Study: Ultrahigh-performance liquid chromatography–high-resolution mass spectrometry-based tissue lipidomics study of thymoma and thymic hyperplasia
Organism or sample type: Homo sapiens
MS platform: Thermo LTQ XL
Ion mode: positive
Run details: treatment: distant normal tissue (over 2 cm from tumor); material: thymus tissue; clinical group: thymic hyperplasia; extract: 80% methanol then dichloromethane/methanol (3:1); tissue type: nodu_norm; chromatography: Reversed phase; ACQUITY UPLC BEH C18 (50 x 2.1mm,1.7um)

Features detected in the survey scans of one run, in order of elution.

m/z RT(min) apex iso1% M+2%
384.393 8.69 3.0e3 - -
384.337 8.70 1.5e4 24 -
675.675 8.70 6.1e3 - -
273.494 8.70 4.6e3 - -
760.659 8.70 3.6e3 - -
176.107 8.70 2.8e3 - -
618.249 8.70 2.7e3 - -
786.437 8.72 3.6e3 - -
265.144 8.72 2.5e3 - -
786.667 8.73 1.6e4 33 -
786.536 8.73 1.4e4 47 -
200.150 8.73 8.4e3 - -
902.569 8.73 7.9e3 - -
787.531 8.73 7.1e3 - -
432.237 8.73 2.9e3 - -
786.628 8.75 4.2e4 49 15
812.615 8.75 3.7e4 46 12
198.277 8.75 1.3e4 - -
790.610 8.75 1.0e4 - -
786.709 8.75 8.9e3 - -
786.692 8.75 6.6e3 - -
181.101 8.75 3.7e3 - -
844.535 8.75 3.6e3 - -
692.522 8.75 2.8e3 - -
229.200 8.75 2.8e3 - -
875.574 8.75 2.7e3 - -
352.321 8.75 2.6e3 - -
781.638 8.75 2.6e3 - -
808.581 8.77 2.1e4 - -
752.559 8.77 1.4e4 46 13
760.621 8.77 1.1e4 - -
196.904 8.77 4.5e3 - -
117.102 8.77 2.9e3 - -
787.567 8.78 1.6e4 32 -
412.777 8.78 1.0e4 51 -
196.653 8.78 9.0e3 - -
739.546 8.78 8.7e3 29 -
338.328 8.78 6.4e3 - -
870.551 8.78 5.8e3 - -
700.546 8.78 4.9e3 - -
383.334 8.78 4.4e3 - -
761.564 8.78 4.4e3 - -
903.571 8.78 4.0e3 - -
785.585 8.78 3.1e3 - -
855.577 8.78 3.1e3 - -
425.373 8.78 3.0e3 - -
384.379 8.78 2.8e3 - -
198.358 8.78 2.5e3 - -
200.146 8.80 8.7e3 - -
572.441 8.80 6.7e3 - -
429.359 8.80 6.1e3 - -
966.053 8.80 4.3e3 - -
160.181 8.80 3.6e3 - -
186.149 8.80 3.3e3 - -
145.017 8.80 2.9e3 - -
565.537 8.80 2.8e3 - -
798.094 8.80 2.6e3 - -
786.547 8.82 1.3e4 - -
768.690 8.82 9.4e3 40 -
809.584 8.82 9.3e3 - -
786.712 8.82 7.7e3 - -
786.482 8.82 6.8e3 - -
786.650 8.83 1.8e4 46 -
738.542 8.83 1.7e4 - -
787.651 8.83 1.0e4 - -
786.463 8.83 5.1e3 - -
790.669 8.83 5.0e3 - -
786.418 8.83 3.7e3 108 -
809.652 8.83 3.4e3 - -
714.543 8.85 1.2e4 55 -
786.676 8.85 1.0e4 44 -
970.555 8.85 4.1e3 - -
540.534 8.87 1.3e4 38 -
824.556 8.87 5.3e3 - -
312.017 8.87 4.0e3 - -
786.779 8.87 3.3e3 - -
322.238 8.87 2.8e3 - -
413.382 8.87 2.5e3 - -
786.536 8.88 9.4e3 47 -
428.392 8.88 3.5e3 - -
344.228 8.88 3.2e3 - -
445.399 8.88 2.9e3 - -
315.449 8.88 2.9e3 - -
333.334 8.88 2.6e3 - -
429.392 8.90 1.1e4 16 -
384.364 8.90 6.8e3 32 -
786.469 8.90 4.4e3 - -
144.102 8.90 3.7e3 - -
760.547 8.90 3.7e3 - -
190.106 8.90 2.8e3 - -
198.124 8.90 2.6e3 - -
198.196 8.90 2.6e3 - -
790.532 8.91 5.5e3 - -
966.073 8.91 4.6e3 - -
338.319 8.91 4.2e3 - -
764.638 8.91 3.5e3 - -
609.528 8.91 3.1e3 - -
178.159 8.91 3.0e3 - -
300.202 8.91 2.8e3 - -
658.540 8.93 2.0e4 34 -
618.287 8.93 3.4e3 - -
738.622 8.93 3.1e3 - -
676.679 8.93 2.7e3 - -
200.138 8.93 2.6e3 - -
686.570 8.95 6.2e3 - -
749.588 8.95 5.0e3 - -
550.628 8.95 4.3e3 52 -
279.094 8.95 4.2e3 - -
339.329 8.95 3.0e3 - -
660.557 8.95 2.8e3 - -
794.567 8.96 1.3e4 58 14
200.142 8.96 7.8e3 - -
429.367 8.96 7.0e3 - -
380.316 8.98 3.5e3 - -
429.392 9.00 8.2e3 - -
429.378 9.00 6.2e3 - -
338.334 9.00 5.9e3 - -
117.138 9.00 3.1e3 - -
794.584 9.00 2.9e3 - -
124.039 9.00 2.5e3 - -
429.419 9.01 1.3e4 - -
787.637 9.01 7.5e3 - -
760.611 9.01 6.4e3 - -
384.326 9.01 5.3e3 - -
768.589 9.01 4.7e3 - -
429.431 9.01 4.3e3 - -
820.619 9.01 3.1e3 - -
314.269 9.01 2.9e3 - -
242.176 9.03 5.2e3 - -
384.375 9.03 3.4e3 - -
384.384 9.03 2.9e3 - -
384.315 9.03 2.5e3 - -
796.619 9.05 4.3e3 - -
346.906 9.05 2.6e3 - -
734.623 9.07 6.1e3 - -
105.042 9.07 3.4e3 - -
384.337 9.10 1.6e4 29 -
429.391 9.10 1.2e4 37 -
109.076 9.10 7.8e3 - -
430.394 9.10 2.5e3 - -
738.550 9.12 3.8e3 - -
430.420 9.12 3.4e3 - -
809.585 9.12 3.0e3 - -
736.542 9.12 3.0e3 - -
781.636 9.12 2.6e3 - -
471.451 9.12 2.5e3 - -
733.621 9.13 1.0e4 - -
198.278 9.13 8.2e3 - -
384.365 9.15 5.8e3 - -
129.102 9.15 3.3e3 - -
213.005 9.17 3.8e3 - -
966.062 9.17 3.2e3 - -
133.105 9.17 2.8e3 - -
338.331 9.19 7.0e3 - -
200.148 9.19 5.5e3 - -
429.427 9.19 4.1e3 - -
229.199 9.19 2.7e3 - -
797.623 9.19 2.5e3 - -
429.416 9.22 1.7e4 - -
384.372 9.22 5.5e3 - -
786.674 9.22 5.4e3 - -
429.434 9.22 4.9e3 - -
385.359 9.22 4.6e3 - -
338.324 9.22 4.5e3 - -
274.018 9.22 4.2e3 - -
786.523 9.22 3.6e3 - -
786.692 9.22 2.7e3 - -
453.387 9.22 2.6e3 - -
157.133 9.24 6.7e3 - -
716.548 9.24 2.8e3 - -
425.373 9.24 2.7e3 - -
178.159 9.25 2.8e3 - -
429.366 9.27 5.1e3 - -
786.539 9.27 4.3e3 - -
552.534 9.27 3.5e3 - -
384.321 9.27 3.4e3 - -
272.938 9.27 3.3e3 - -
714.543 9.29 3.8e4 - -
688.194 9.29 6.1e3 61 -
218.060 9.29 3.8e3 - -
385.341 9.30 5.6e3 - -
905.935 9.32 1.3e4 62 -
966.070 9.32 2.9e3 - -
794.604 9.36 2.2e4 53 -
836.614 9.36 1.5e4 41 -
715.545 9.36 1.2e4 - -
429.367 9.36 6.4e3 - -
139.058 9.36 3.2e3 - -
712.234 9.37 6.6e3 58 -
828.504 9.37 3.5e3 - -
603.501 9.37 3.1e3 - -
209.097 9.37 3.1e3 - -
265.144 9.37 2.9e3 - -
136.061 9.37 2.8e3 - -
790.670 9.37 2.8e3 - -
753.561 9.39 2.1e4 23 -
748.583 9.39 1.5e4 53 15
688.195 9.39 7.9e3 - -
339.334 9.39 3.1e3 - -
782.569 9.39 2.7e3 - -
198.278 9.41 1.0e4 - -
429.389 9.41 8.3e3 - -
338.332 9.41 6.2e3 - -
102.130 9.41 5.6e3 - -
766.534 9.41 5.6e3 57 -
235.181 9.41 3.5e3 - -
745.616 9.42 8.8e3 - -
429.380 9.42 5.4e3 - -
744.525 9.42 4.7e3 - -
212.149 9.42 3.8e3 - -
745.632 9.42 3.3e3 - -
200.147 9.44 7.0e3 - -
384.368 9.44 5.5e3 - -
744.623 9.44 3.8e3 - -
786.663 9.44 3.2e3 - -
796.609 9.44 3.1e3 - -
790.557 9.46 1.3e4 - -
218.061 9.46 2.9e3 - -
339.338 9.46 2.7e3 - -
800.575 9.47 4.7e3 - -
603.514 9.47 4.0e3 48 -
572.443 9.47 3.6e3 - -
151.061 9.47 3.2e3 - -
676.679 9.47 2.6e3 - -
393.290 9.52 3.3e3 - -
241.528 9.52 2.5e3 - -
775.602 9.56 8.5e3 28 -
749.596 9.56 3.0e3 - -
453.387 9.56 2.8e3 - -
338.334 9.58 5.6e3 - -
273.494 9.58 3.2e3 - -
298.347 9.58 2.8e3 - -
791.560 9.59 6.3e3 - -
774.599 9.61 2.3e4 - -
160.181 9.61 2.5e3 - -
114.091 9.65 9.5e3 - -
428.391 9.65 3.6e3 - -
166.086 9.65 3.0e3 - -
338.319 9.68 4.0e3 - -
117.146 9.68 2.8e3 - -
144.102 9.70 7.3e3 - -
158.118 9.70 3.1e3 - -
966.130 9.72 3.3e3 - -
662.570 9.72 2.8e3 - -
384.379 9.72 2.7e3 - -
466.497 9.73 7.3e3 49 -
151.096 9.73 3.1e3 - -
429.367 9.73 3.0e3 - -
430.419 9.73 2.7e3 - -
504.381 9.75 3.0e3 - -
550.628 9.75 2.7e3 - -
752.571 9.77 4.2e3 - -
232.050 9.77 3.3e3 - -
754.574 9.79 3.3e3 - -
837.619 9.79 2.9e3 - -
151.097 9.79 2.7e3 - -
384.317 9.80 3.4e3 - -
762.601 9.80 3.3e3 - -
384.335 9.82 1.1e4 - -
429.393 9.84 1.0e4 - -
584.524 9.84 7.5e3 - -
384.364 9.84 6.0e3 - -
429.425 9.84 5.0e3 - -
524.539 9.84 4.6e3 - -
822.634 9.84 2.7e3 - -
522.607 9.84 2.6e3 - -
596.596 9.86 6.4e3 - -
660.554 9.86 6.1e3 44 -
385.361 9.86 3.1e3 - -
151.061 9.86 2.6e3 - -
796.620 9.87 1.9e4 - -
612.554 9.87 4.8e3 - -
687.207 9.87 4.6e3 - -
385.341 9.87 3.4e3 - -
121.120 9.87 2.7e3 - -
773.633 9.91 4.4e3 - -
797.623 9.93 9.1e3 24 -
430.395 9.93 2.8e3 - -
794.567 9.94 8.5e3 37 -
300.202 9.94 2.5e3 - -
416.373 9.96 2.8e3 - -
585.527 9.96 2.7e3 - -
139.050 9.98 4.4e3 - -
110.008 9.98 2.9e3 - -
548.408 9.98 2.8e3 - -
429.415 10.00 1.5e4 - -
200.143 10.00 5.4e3 - -
676.527 10.00 4.5e3 54 -
339.332 10.01 3.7e3 - -
286.238 10.01 3.7e3 - -
413.381 10.01 2.8e3 - -
770.568 10.03 2.5e4 37 13
384.336 10.03 1.4e4 - -
102.130 10.03 4.6e3 - -
966.173 10.03 3.3e3 - -
168.016 10.03 2.7e3 - -
190.106 10.03 2.6e3 - -
429.442 10.03 2.6e3 - -
200.148 10.05 5.7e3 - -
384.324 10.05 5.0e3 - -
296.259 10.05 2.9e3 - -
386.360 10.05 2.6e3 - -
466.496 10.06 3.1e3 - -
705.551 10.06 3.0e3 - -
767.699 10.06 3.0e3 - -
752.595 10.08 3.6e3 - -
801.618 10.08 3.3e3 - -
550.555 10.12 3.5e4 29 6
774.538 10.12 5.4e3 45 -
768.688 10.12 5.3e3 - -
384.365 10.12 4.7e3 - -
675.682 10.12 2.6e3 - -
800.614 10.13 6.9e3 - -
595.612 10.13 5.6e3 52 -
724.525 10.13 4.4e3 47 -
314.269 10.13 2.6e3 - -
239.147 10.13 2.5e3 - -
778.573 10.15 2.9e4 42 10
198.279 10.15 9.0e3 - -
384.330 10.15 7.5e3 - -
428.384 10.15 4.6e3 - -
131.118 10.15 3.5e3 - -
151.061 10.15 2.9e3 - -
466.497 10.15 2.6e3 - -
429.392 10.17 1.4e4 - -
752.533 10.17 5.0e3 - -
385.341 10.17 4.3e3 - -
764.638 10.17 3.9e3 - -
839.633 10.19 8.4e3 31 -
429.427 10.19 5.8e3 - -
432.414 10.19 3.1e3 - -
966.202 10.20 3.5e3 - -
430.397 10.22 3.8e3 - -
231.971 10.22 3.4e3 - -
312.363 10.22 2.8e3 - -
383.337 10.22 2.5e3 - -
838.630 10.24 1.6e4 - -
200.145 10.24 6.7e3 - -
338.335 10.24 4.9e3 - -
685.211 10.24 4.5e3 - -
488.393 10.24 2.8e3 - -
686.208 10.25 4.2e3 - -
146.081 10.25 2.9e3 - -
702.561 10.27 4.2e3 - -
111.055 10.27 3.6e3 - -
384.331 10.29 5.7e3 - -
200.142 10.31 6.1e3 - -
235.181 10.31 2.7e3 - -
429.417 10.32 9.8e3 - -
157.134 10.32 8.3e3 - -
338.331 10.32 5.9e3 - -
385.343 10.32 5.0e3 - -
129.102 10.34 3.8e3 - -
810.610 10.34 3.4e3 - -
130.122 10.34 2.7e3 - -
631.468 10.38 1.5e4 36 -
128.070 10.38 3.0e3 - -
333.334 10.38 2.9e3 - -
772.621 10.39 3.5e4 42 12
615.495 10.39 1.8e4 38 -
770.579 10.39 3.3e3 - -
300.202 10.39 2.6e3 - -
182.165 10.43 5.2e3 - -
430.398 10.43 3.3e3 - -
113.071 10.43 3.1e3 - -
171.992 10.45 6.5e3 - -
307.055 10.45 3.0e3 - -
436.349 10.45 2.9e3 - -
642.513 10.48 4.8e3 - -
780.634 10.48 2.8e3 - -
212.149 10.50 3.1e3 - -
100.112 10.52 8.4e3 - -
657.484 10.52 7.9e3 47 -
338.333 10.52 4.6e3 - -
755.584 10.52 3.4e3 - -
796.633 10.52 2.8e3 - -
380.316 10.52 2.6e3 - -
641.510 10.53 1.0e4 - -
429.377 10.53 5.1e3 - -
145.017 10.53 2.7e3 - -
194.118 10.53 2.5e3 - -
265.144 10.55 3.1e3 - -
232.050 10.55 3.1e3 - -
168.016 10.55 2.7e3 - -
445.399 10.57 2.8e3 - -
384.375 10.59 3.3e3 - -
754.574 10.60 1.4e4 41 -
338.323 10.60 4.2e3 - -
844.526 10.60 4.1e3 - -
100.112 10.62 7.8e3 - -
200.144 10.62 6.1e3 - -
638.560 10.62 6.0e3 - -
548.539 10.64 4.2e3 - -
750.539 10.66 1.1e4 35 -
198.282 10.66 9.2e3 - -
429.388 10.66 6.6e3 - -
152.071 10.66 4.8e3 - -
812.509 10.66 3.0e3 83 -
751.554 10.66 2.5e3 - -
767.685 10.67 1.3e4 54 -
